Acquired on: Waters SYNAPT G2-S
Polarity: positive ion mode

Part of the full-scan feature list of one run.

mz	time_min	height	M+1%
391.276	9.53	2.7e2	-
410.851	9.53	2.1e2	-
245.149	9.53	1.7e2	-
261.106	9.61	1.6e3	22
301.072	9.61	1.5e3	-
282.277	9.61	1.3e3	-
261.128	9.61	1.2e3	-
199.178	9.61	1.1e3	-
487.354	9.61	1.1e3	-
213.144	9.61	1.0e3	-
200.860	9.61	8.8e2	-
441.291	9.61	8.7e2	-
220.109	9.61	6.9e2	-
232.894	9.61	6.1e2	-
414.263	9.61	5.8e2	-
566.879	9.61	5.7e2	-
255.118	9.61	5.6e2	-
133.062	9.61	4.7e2	-
261.143	9.61	4.7e2	-
307.184	9.61	4.2e2	-
167.078	9.61	4.0e2	-
351.146	9.61	3.9e2	-
195.119	9.61	3.4e2	-
133.075	9.61	3.1e2	-
702.850	9.61	3.1e2	-
231.081	9.61	2.8e2	-
138.090	9.61	2.6e2	-
582.851	9.61	2.4e2	-
338.103	9.61	2.4e2	-
369.256	9.67	1.6e3	-
166.082	9.67	1.2e3	-
187.124	9.67	1.2e3	-
360.239	9.67	1.1e3	-
185.113	9.67	7.6e2	-
354.279	9.67	6.4e2	-
150.101	9.67	5.8e2	-
317.132	9.67	5.2e2	-
294.935	9.67	5.2e2	-
235.128	9.67	5.0e2	-
157.082	9.67	4.5e2	-
375.208	9.67	4.5e2	-
388.847	9.67	4.5e2	-
218.917	9.67	4.5e2	-
329.225	9.67	3.8e2	-
770.839	9.67	3.6e2	-
229.102	9.67	3.5e2	-
309.197	9.67	3.5e2	-
268.847	9.67	3.3e2	-
263.197	9.67	2.8e2	-
299.143	9.67	2.6e2	-
152.081	9.67	2.5e2	-
242.923	9.72	1.1e3	-
282.218	9.72	1.0e3	-
252.873	9.72	9.9e2	-
243.118	9.72	9.8e2	-
250.176	9.72	9.5e2	-
271.185	9.72	8.9e2	-
207.108	9.72	7.8e2	-
378.895	9.72	7.1e2	-
353.263	9.72	7.0e2	-
230.247	9.72	5.4e2	-
137.070	9.72	5.0e2	-
498.892	9.72	4.3e2	-
287.143	9.72	4.1e2	-
151.085	9.72	3.1e2	-
207.122	9.72	3.0e2	-
692.823	9.72	2.9e2	-
263.122	9.72	2.7e2	-
130.158	9.72	2.5e2	-
329.152	9.72	2.4e2	-
289.174	9.72	2.2e2	-
229.066	9.72	2.2e2	-
319.221	9.72	1.9e2	-
362.921	9.80	1.7e3	-
668.608	9.80	1.7e3	-
301.158	9.80	9.5e2	-
352.894	9.80	9.2e2	-
320.860	9.80	7.5e2	-
174.937	9.80	3.3e2	-
136.085	9.80	3.2e2	-
718.825	9.80	2.9e2	-
175.082	9.80	2.7e2	-
243.081	9.80	2.6e2	-
214.111	9.80	2.5e2	-
345.184	9.80	2.4e2	-
561.359	9.80	1.7e2	-
200.181	9.80	1.7e2	-
343.128	9.86	1.3e3	26
179.062	9.86	1.3e3	-
138.101	9.86	9.5e2	-
375.211	9.86	5.8e2	-
566.881	9.86	4.9e2	-
259.149	9.86	3.7e2	-
304.297	9.86	3.1e2	-
289.119	9.86	3.0e2	-
592.803	9.86	2.6e2	-
231.144	9.86	2.4e2	-
624.835	9.86	2.4e2	-
204.109	9.86	2.0e2	-
413.318	9.94	1.7e3	-
